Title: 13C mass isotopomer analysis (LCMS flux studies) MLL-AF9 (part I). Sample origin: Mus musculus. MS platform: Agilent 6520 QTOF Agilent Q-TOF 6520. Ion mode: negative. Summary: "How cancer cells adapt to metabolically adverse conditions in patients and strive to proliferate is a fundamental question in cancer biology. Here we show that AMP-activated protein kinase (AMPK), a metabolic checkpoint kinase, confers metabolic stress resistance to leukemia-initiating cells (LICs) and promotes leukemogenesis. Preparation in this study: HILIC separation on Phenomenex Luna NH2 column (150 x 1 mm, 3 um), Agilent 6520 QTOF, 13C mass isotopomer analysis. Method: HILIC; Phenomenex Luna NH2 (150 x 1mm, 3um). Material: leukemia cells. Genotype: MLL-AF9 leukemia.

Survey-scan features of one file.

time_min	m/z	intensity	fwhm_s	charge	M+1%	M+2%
22.12	217.001	4.0e3	223	-	-	-
22.12	275.933	2.0e3	109	-	-	-
22.12	277.930	1.7e3	100	-	-	-
22.18	362.894	1.7e3	151	-	-	-
22.25	156.943	1.5e3	107	-	-	-
22.25	382.906	1.3e3	9	-	-	-
22.27	333.915	1.3e3	91	-	-	-
22.32	128.893	1.4e3	95	-	-	-
22.32	263.004	1.2e3	40	-	-	-
22.33	484.878	1.6e3	133	-	-	-
22.38	195.808	1.3e3	62	-	-	-
22.43	198.953	2.7e3	256	-	-	-
22.47	315.904	1.2e3	76	-	-	-
22.48	207.068	1.9e3	77	-	-	-
22.50	283.263	1.3e3	72	-	-	-
22.52	380.904	5.9e3	297	1	31	-
22.52	503.278	1.2e3	10	-	-	-
22.57	333.914	1.4e3	65	-	-	-
22.60	331.097	1.3e3	22	-	-	-
22.62	436.888	1.3e3	50	-	-	-
22.67	143.106	1.2e3	15	-	-	-
22.67	333.912	1.2e3	10	-	-	-
22.68	148.862	1.5e3	230	-	-	-
22.72	329.921	3.8e3	106	-	-	-
22.73	503.273	1.5e3	72	-	-	-
22.77	174.954	2.6e3	77	-	-	-
22.77	439.874	2.2e3	305	-	-	-
22.83	318.886	1.9e3	153	-	-	-
22.85	338.895	1.9e3	78	-	-	-
22.87	313.907	3.7e3	354	-	-	-
22.88	307.080	1.3e3	9	-	-	-
22.93	441.870	1.7e3	265	-	-	-
22.95	207.070	1.5e3	22	-	-	-
22.97	544.844	1.3e3	153	1	40	36
23.08	331.917	4.1e3	432	-	-	-
23.10	278.928	1.2e3	62	-	-	-
23.20	442.868	1.3e3	30	-	-	-
23.22	484.875	1.2e3	6	-	-	-
23.25	381.907	1.4e3	12	-	-	-
23.28	440.871	4.4e3	317	-	-	-
23.28	249.036	1.6e3	86	-	-	-
23.32	381.903	1.7e3	63	-	-	-
23.33	174.954	3.3e3	127	-	-	-
23.35	981.019	2.9e3	326	-	-	-
23.35	307.077	1.4e3	59	-	-	-
23.38	196.902	2.2e3	311	-	-	-
23.40	314.904	5.8e3	373	-	-	-
23.42	329.921	3.7e3	209	-	-	-
23.47	134.893	1.4e3	19	-	-	-
23.48	311.910	3.5e3	337	-	-	-
23.48	234.922	2.9e3	124	-	-	-
23.48	255.230	1.6e3	17	-	-	-
23.53	274.879	1.3e3	72	-	-	-
23.58	195.809	1.3e3	107	-	-	-
23.60	277.929	1.5e3	46	-	-	-
23.62	277.930	1.5e3	35	-	-	-
23.83	805.985	2.1e3	300	-	-	-
23.88	487.279	1.5e3	130	-	-	-
23.92	119.034	2.6e3	142	-	-	-
23.92	283.261	1.3e3	35	-	-	-
24.00	148.862	1.3e3	112	-	-	-
24.03	128.892	1.4e3	117	-	-	-
24.13	307.077	1.2e3	18	-	-	-
24.18	156.944	1.6e3	145	-	-	-
24.22	198.952	2.4e3	141	-	-	-
24.23	214.913	2.9e3	288	-	-	-
24.27	616.233	1.9e3	145	-	-	-
24.55	318.886	1.6e3	128	-	-	-
24.62	130.888	1.6e3	234	-	-	-
24.70	434.892	1.3e3	96	-	-	-
24.70	277.927	1.2e3	5	-	-	-
24.75	255.231	1.8e3	77	-	-	-
24.83	263.007	1.2e3	10	-	-	-
24.87	207.066	1.7e3	11	-	-	-
25.00	277.929	1.4e3	19	-	-	-
25.00	249.035	1.4e3	29	-	-	-
25.08	263.003	1.5e3	38	-	-	-
25.08	209.932	1.3e3	60	-	-	-
25.12	333.915	1.3e3	81	-	-	-
25.38	263.008	1.3e3	8	-	-	-
25.48	263.003	1.3e3	8	-	-	-
25.50	396.863	2.5e3	252	-	-	-
25.62	337.897	3.0e3	283	-	-	-
25.63	381.903	1.4e3	37	-	-	-
25.65	263.003	1.5e3	9	-	-	-
25.92	957.969	2.6e3	73	-	-	-
25.93	338.894	2.5e3	121	-	-	-
25.95	275.933	1.8e3	37	-	-	-
26.08	128.891	1.3e3	95	-	-	-
26.10	335.900	3.0e3	285	-	-	-
26.12	329.091	1.4e3	64	-	-	-
26.13	277.930	1.2e3	46	-	-	-
26.15	263.005	1.7e3	45	-	-	-
26.18	616.234	1.4e3	14	-	-	-
26.18	388.129	1.4e3	106	-	-	-
26.18	422.106	1.2e3	32	-	-	-
26.23	156.944	1.8e3	41	-	-	-
26.23	209.933	1.4e3	40	-	-	-
26.25	174.955	3.4e3	80	-	-	-
26.27	136.935	5.8e3	296	-	-	-
